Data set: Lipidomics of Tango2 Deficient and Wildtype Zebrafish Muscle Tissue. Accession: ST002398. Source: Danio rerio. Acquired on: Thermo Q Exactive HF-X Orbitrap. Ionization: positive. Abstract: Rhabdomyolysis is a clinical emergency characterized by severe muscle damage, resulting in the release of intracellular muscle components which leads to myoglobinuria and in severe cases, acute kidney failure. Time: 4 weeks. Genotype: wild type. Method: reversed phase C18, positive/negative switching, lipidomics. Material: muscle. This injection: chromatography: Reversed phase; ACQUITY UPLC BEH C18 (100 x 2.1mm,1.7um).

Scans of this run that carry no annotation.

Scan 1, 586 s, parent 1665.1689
mz=185.0771 int=5
mz=184.0735 int=100
mz=125.0001 int=5

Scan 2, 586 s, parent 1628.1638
mz=185.0773 int=4
mz=184.0736 int=100
mz=125.0000 int=4

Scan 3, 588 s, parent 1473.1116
mz=185.0771 int=7
mz=184.0736 int=100

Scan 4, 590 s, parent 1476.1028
mz=770.5727 int=3
mz=706.5392 int=3
mz=184.0736 int=100

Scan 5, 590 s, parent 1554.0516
mz=649.5201 int=86
mz=623.5043 int=78
mz=354.2794 int=3
mz=185.0773 int=9
mz=184.0736 int=100
mz=133.1016 int=3
mz=131.0854 int=5
mz=125.0000 int=3
mz=121.1017 int=3
mz=119.0857 int=3
mz=117.0703 int=4
mz=109.1015 int=4

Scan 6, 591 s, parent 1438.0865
mz=732.5553 int=5
mz=706.5378 int=4
mz=184.0736 int=100

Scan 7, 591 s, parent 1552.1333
mz=184.0735 int=100
mz=125.0001 int=3

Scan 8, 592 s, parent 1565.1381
mz=185.0771 int=5
mz=184.0736 int=100
mz=125.0000 int=4

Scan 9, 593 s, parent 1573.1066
mz=185.0770 int=6
mz=184.0735 int=100
mz=125.0001 int=3

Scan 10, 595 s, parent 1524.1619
mz=185.0770 int=6
mz=184.0735 int=100
mz=125.0001 int=4

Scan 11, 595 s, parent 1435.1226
mz=732.5551 int=4
mz=184.0736 int=100
mz=125.0002 int=3

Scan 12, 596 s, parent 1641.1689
mz=821.5916 int=4
mz=820.5851 int=3
mz=185.0770 int=6
mz=184.0736 int=100
mz=125.0002 int=4

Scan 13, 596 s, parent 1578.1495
mz=820.5879 int=3
mz=184.0736 int=100
mz=125.0001 int=4

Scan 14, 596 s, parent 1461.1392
mz=758.5699 int=3
mz=184.0736 int=100

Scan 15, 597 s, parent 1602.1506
mz=782.5703 int=3
mz=184.0736 int=100
mz=125.0002 int=4

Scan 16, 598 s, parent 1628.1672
mz=820.5870 int=3
mz=184.0736 int=100
mz=125.0002 int=4

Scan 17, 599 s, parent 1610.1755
mz=852.6116 int=5
mz=758.5698 int=4
mz=184.0736 int=100
mz=125.0002 int=3

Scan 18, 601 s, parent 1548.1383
mz=758.5707 int=3
mz=184.0736 int=100
mz=125.0002 int=4

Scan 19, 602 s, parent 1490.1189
mz=758.5721 int=5
mz=732.5529 int=4
mz=184.0737 int=100

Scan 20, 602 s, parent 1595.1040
mz=185.0771 int=8
mz=184.0736 int=100
mz=125.0002 int=4

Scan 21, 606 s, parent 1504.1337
mz=184.0736 int=100

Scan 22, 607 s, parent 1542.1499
mz=758.5696 int=4
mz=184.0736 int=100

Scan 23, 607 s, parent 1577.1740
mz=185.0772 int=6
mz=184.0736 int=100
mz=125.0002 int=4

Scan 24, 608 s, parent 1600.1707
mz=792.5928 int=4
mz=184.0736 int=100
mz=125.0002 int=4

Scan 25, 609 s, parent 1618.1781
mz=185.0770 int=6
mz=184.0735 int=100
mz=125.0001 int=4

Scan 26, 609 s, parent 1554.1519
mz=184.0736 int=100

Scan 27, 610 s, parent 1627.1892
mz=185.0770 int=5
mz=184.0736 int=100
mz=125.0002 int=3

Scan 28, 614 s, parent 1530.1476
mz=185.0773 int=4
mz=184.0736 int=100

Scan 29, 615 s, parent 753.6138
mz=184.0736 int=100
mz=86.0970 int=6

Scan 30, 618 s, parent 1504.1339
mz=184.0736 int=100
mz=125.0001 int=3

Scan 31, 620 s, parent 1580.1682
mz=184.0736 int=100
mz=125.0002 int=3

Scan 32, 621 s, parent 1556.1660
mz=784.5871 int=3
mz=772.5872 int=4
mz=184.0736 int=100
mz=125.0001 int=3

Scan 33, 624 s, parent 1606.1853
mz=834.5995 int=3
mz=184.0736 int=100
mz=125.0001 int=3

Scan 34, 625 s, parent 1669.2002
mz=835.6052 int=3
mz=834.6020 int=3
mz=185.0772 int=5
mz=184.0736 int=100
mz=125.0001 int=4

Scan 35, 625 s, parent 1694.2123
mz=860.6178 int=4
mz=834.6017 int=4
mz=184.0735 int=100
mz=125.0001 int=4

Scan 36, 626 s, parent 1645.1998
mz=185.0771 int=6
mz=184.0736 int=100
mz=125.0001 int=4

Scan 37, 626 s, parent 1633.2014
mz=185.0771 int=6
mz=184.0735 int=100
mz=125.0001 int=3

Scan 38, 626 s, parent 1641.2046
mz=185.0771 int=6
mz=184.0736 int=100
mz=125.0002 int=4

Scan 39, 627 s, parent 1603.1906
mz=185.0772 int=7
mz=184.0737 int=100
mz=125.0002 int=4

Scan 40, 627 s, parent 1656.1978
mz=834.6019 int=3
mz=822.6012 int=3
mz=184.0737 int=100
mz=125.0002 int=4

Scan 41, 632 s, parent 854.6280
mz=184.0736 int=100
mz=86.0970 int=6

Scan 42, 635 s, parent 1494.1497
mz=760.5843 int=4
mz=734.5707 int=4
mz=184.0736 int=100

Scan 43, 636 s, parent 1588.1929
mz=184.0737 int=100
mz=125.0001 int=3

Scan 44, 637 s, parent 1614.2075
mz=854.6287 int=4
mz=760.5865 int=3
mz=184.0737 int=100

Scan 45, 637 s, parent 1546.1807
mz=786.6019 int=3
mz=760.5862 int=3
mz=184.0737 int=100
mz=125.0002 int=3

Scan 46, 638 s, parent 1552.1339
mz=760.5876 int=6
mz=184.0737 int=100
mz=125.0001 int=3

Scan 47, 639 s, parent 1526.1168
mz=734.5675 int=5
mz=184.0737 int=100
mz=125.0004 int=4

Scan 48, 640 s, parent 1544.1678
mz=184.0736 int=100

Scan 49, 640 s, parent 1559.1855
mz=185.0771 int=7
mz=184.0736 int=100

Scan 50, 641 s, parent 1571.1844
mz=185.0771 int=6
mz=184.0736 int=100
mz=125.0002 int=3

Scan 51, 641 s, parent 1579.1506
mz=787.6061 int=3
mz=786.6013 int=3
mz=185.0771 int=6
mz=184.0737 int=100
mz=125.0002 int=3

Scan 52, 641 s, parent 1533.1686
mz=185.0772 int=7
mz=184.0736 int=100
mz=125.0002 int=3

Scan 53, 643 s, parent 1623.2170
mz=185.0771 int=7
mz=184.0736 int=100
mz=125.0001 int=3

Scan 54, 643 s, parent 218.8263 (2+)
mz=179.1679 int=43
mz=177.8109 int=39
mz=119.4859 int=41
mz=95.0732 int=44
mz=77.7031 int=48
mz=68.6548 int=56
mz=67.7953 int=54
mz=60.5861 int=100
mz=60.4603 int=45

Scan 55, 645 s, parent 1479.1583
mz=185.0772 int=6
mz=184.0737 int=100
mz=125.0001 int=3

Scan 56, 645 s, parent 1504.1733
mz=744.5921 int=4
mz=184.0736 int=100

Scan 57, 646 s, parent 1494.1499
mz=760.5860 int=5
mz=734.5709 int=4
mz=184.0737 int=100

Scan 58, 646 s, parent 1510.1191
mz=760.5870 int=6
mz=185.0772 int=3
mz=184.0737 int=100

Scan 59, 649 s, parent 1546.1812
mz=786.6031 int=4
mz=760.5856 int=3
mz=184.0737 int=100
mz=125.0001 int=4

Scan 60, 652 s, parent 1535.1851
mz=185.0773 int=5
mz=184.0737 int=100

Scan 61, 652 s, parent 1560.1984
mz=786.6012 int=4
mz=774.6037 int=4
mz=184.0737 int=100

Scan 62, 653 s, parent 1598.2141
mz=812.6162 int=3
mz=786.6010 int=4
mz=184.0737 int=100
mz=125.0001 int=4

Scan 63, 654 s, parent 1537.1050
mz=628.5391 int=30
mz=627.5358 int=35
mz=342.3087 int=6
mz=341.3054 int=19
mz=186.0781 int=5
mz=185.0772 int=15
mz=184.0737 int=100
mz=125.0002 int=4

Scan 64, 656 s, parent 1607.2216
mz=185.0771 int=5
mz=184.0737 int=100
mz=125.0002 int=4

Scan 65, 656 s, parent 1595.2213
mz=185.0772 int=6
mz=184.0736 int=100
mz=125.0003 int=4

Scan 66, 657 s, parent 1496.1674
mz=748.5859 int=10
mz=184.0736 int=100

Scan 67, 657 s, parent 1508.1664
mz=184.0736 int=100
mz=125.0001 int=3

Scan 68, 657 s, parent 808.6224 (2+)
mz=184.0736 int=100
mz=86.0970 int=6

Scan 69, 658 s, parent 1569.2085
mz=185.0771 int=6
mz=184.0736 int=100
mz=125.0003 int=3

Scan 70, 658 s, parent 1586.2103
mz=774.6019 int=3
mz=185.0773 int=4
mz=184.0737 int=100

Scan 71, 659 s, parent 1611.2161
mz=185.0772 int=6
mz=184.0737 int=100

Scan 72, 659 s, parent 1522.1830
mz=774.6016 int=4
mz=748.5852 int=5
mz=184.0736 int=100

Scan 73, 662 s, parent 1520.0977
mz=760.5814 int=4
mz=603.5360 int=51
mz=392.2928 int=9
mz=385.2743 int=31
mz=185.0778 int=4
mz=184.0737 int=100
mz=125.0003 int=3

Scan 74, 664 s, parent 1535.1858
mz=185.0772 int=6
mz=184.0737 int=100
mz=125.0002 int=3

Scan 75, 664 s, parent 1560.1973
mz=184.0737 int=100
mz=125.0001 int=3

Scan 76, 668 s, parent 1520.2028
mz=746.6061 int=4
mz=184.0737 int=100
mz=125.0003 int=3

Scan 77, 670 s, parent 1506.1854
mz=746.6055 int=4
mz=184.0736 int=100

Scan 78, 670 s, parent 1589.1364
mz=654.5546 int=85
mz=653.5511 int=100
mz=356.2943 int=3
mz=341.3055 int=5
mz=184.0737 int=15
mz=133.1013 int=3
mz=131.0857 int=3
mz=119.0859 int=5

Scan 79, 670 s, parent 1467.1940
mz=185.0771 int=6
mz=184.0737 int=100

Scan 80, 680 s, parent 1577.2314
mz=789.6216 int=5
mz=788.6171 int=4
mz=185.0771 int=7
mz=184.0737 int=100
mz=125.0003 int=3

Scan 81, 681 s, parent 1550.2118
mz=788.6194 int=3
mz=762.6005 int=3
mz=184.0736 int=100
mz=125.0001 int=3

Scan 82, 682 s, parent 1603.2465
mz=185.0772 int=6
mz=184.0736 int=100
mz=125.0003 int=3

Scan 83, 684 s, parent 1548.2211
mz=184.0736 int=100
mz=125.0002 int=3

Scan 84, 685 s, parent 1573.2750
mz=788.6180 int=4
mz=184.0736 int=100
mz=125.0002 int=3

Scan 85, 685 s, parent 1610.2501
mz=822.6389 int=4
mz=184.0736 int=100
mz=125.0001 int=3

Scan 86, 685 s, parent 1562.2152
mz=788.6183 int=4
mz=774.6042 int=4
mz=184.0736 int=100
mz=125.0002 int=3

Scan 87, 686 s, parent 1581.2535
mz=186.0780 int=10
mz=185.0771 int=19
mz=184.0736 int=100
mz=125.0001 int=4

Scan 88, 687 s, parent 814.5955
mz=184.0737 int=100
mz=86.0971 int=6

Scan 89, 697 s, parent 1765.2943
mz=185.0770 int=5
mz=184.0736 int=100
mz=125.0001 int=5

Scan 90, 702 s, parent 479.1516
mz=479.1520 int=8
mz=97.0112 int=100

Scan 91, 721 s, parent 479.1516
mz=479.1527 int=8
mz=97.0112 int=100
